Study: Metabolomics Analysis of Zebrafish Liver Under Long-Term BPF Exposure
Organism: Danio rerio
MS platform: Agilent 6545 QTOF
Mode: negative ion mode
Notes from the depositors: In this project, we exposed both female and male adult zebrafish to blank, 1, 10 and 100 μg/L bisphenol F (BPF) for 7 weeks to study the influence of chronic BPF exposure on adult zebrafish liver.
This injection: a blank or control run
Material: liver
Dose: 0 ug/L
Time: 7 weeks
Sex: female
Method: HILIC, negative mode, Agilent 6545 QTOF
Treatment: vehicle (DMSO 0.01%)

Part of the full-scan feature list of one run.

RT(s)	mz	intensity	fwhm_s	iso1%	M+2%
473	665.2	1.4e3	15	31	-
475	169.0	6.1e3	6	-	-
475	310.9	5.6e2	11	-	-
477	154.9	1.6e3	15	-	-
477	232.9	1.5e3	22	-	-
478	173.0	9.3e3	17	9	-
480	362.1	1.2e3	8	-	-
486	506.0	5.6e2	19	-	-
488	259.0	2.4e3	8	-	-
493	101.0	3.5e3	16	-	-
496	145.0	7.6e2	20	-	-
500	117.0	2.3e4	10	-	-
500	161.0	7.4e3	10	-	-
500	198.9	2.6e3	8	-	-
500	154.9	1.6e3	7	-	-
500	75.0	5.9e2	7	-	-
500	162.9	5.8e2	10	-	-
501	73.0	7.4e3	10	-	-
501	236.9	8.3e2	7	-	-
501	220.9	6.4e2	11	-	-
504	138.9	1.2e3	16	-	-
504	182.9	1.2e3	16	-	-
508	204.9	5.8e2	6	-	-
509	101.0	1.1e4	12	-	-
509	123.0	1.9e3	9	-	-
509	145.0	1.8e3	13	-	-
510	167.0	1.2e3	11	-	-
511	188.9	5.1e2	11	-	-
519	611.1	6.0e2	7	-	-
527	97.0	7.4e2	17	-	-
531	194.9	1.0e3	50	-	-
533	579.0	9.6e2	9	-	-
538	104.0	2.7e3	182	-	-
543	133.0	5.8e2	60	-	-
552	320.1	9.6e2	7	-	-
579	97.0	7.7e2	86	-	-
675	135.9	5.5e2	159	-	-
698	105.9	4.6e2	412	-	-
769	311.9	4.6e2	272	-	-
785	173.0	2.2e4	428	-	-
786	234.9	5.3e2	244	-	-
793	155.9	4.7e2	228	-	-
794	174.0	1.9e3	431	-	-
800	232.9	4.5e3	316	-	-
810	154.9	3.2e3	420	-	-
821	96.0	1.5e3	429	-	-
827	97.0	1.1e3	211	-	-
833	210.9	4.6e2	226	-	-
840	233.9	6.9e2	265	-	-
845	91.0	1.7e3	379	-	-
847	97.0	1.1e3	22	-	-
848	208.9	8.5e2	211	-	-
849	77.0	1.6e3	445	-	-
860	97.0	8.6e2	10	-	-
866	97.0	8.6e2	5	-	-
873	97.0	7.9e2	6	-	-
896	97.0	1.1e3	24	-	-
922	406.9	1.2e3	104	-	-
923	97.0	1.0e3	60	-	-
942	484.9	8.4e2	98	-	-
946	175.0	1.8e3	319	-	-
957	370.9	1.3e3	10	22	-
957	467.1	5.3e2	33	-	-
957	234.9	4.7e2	52	-	-
958	310.9	2.1e3	49	-	-
959	293.2	6.5e2	11	-	-
960	337.9	2.3e3	6	-	-
960	292.9	1.8e3	26	23	-
960	414.9	7.2e2	8	-	-
960	325.1	5.9e2	6	-	-
960	83.0	5.9e2	92	-	-
961	249.0	5.9e4	5	-	-
961	560.9	1.6e3	5	-	-
964	119.0	4.1e4	16	-	-
964	966.0	6.3e3	15	16	-
970	99.0	5.2e2	234	-	-
984	119.0	1.7e4	6	-	-
989	119.0	1.7e4	6	-	-
994	163.0	5.6e2	74	-	-
1042	119.0	1.3e4	7	-	-
1046	119.0	1.4e4	13	-	-
1096	119.0	1.2e4	27	-	-
1123	119.0	1.2e4	12	-	-
1136	119.0	1.2e4	4	-	-
1139	119.0	1.2e4	11	-	-
1185	119.0	1.2e4	23	-	-
1208	119.0	1.2e4	18	-	-
1225	119.0	1.1e4	7	-	-
1234	119.0	1.1e4	14	-	-
1248	119.0	1.2e4	24	-	-
1268	119.0	1.1e4	4	-	-
1294	119.0	1.1e4	12	-	-
1302	119.0	1.1e4	7	-	-
1309	119.0	1.1e4	12	-	-
1322	119.0	1.2e4	8	-	-
1336	119.0	1.1e4	34	-	-
1365	119.0	1.1e4	12	-	-
1378	119.0	1.1e4	11	-	-
1391	119.0	1.1e4	8	-	-
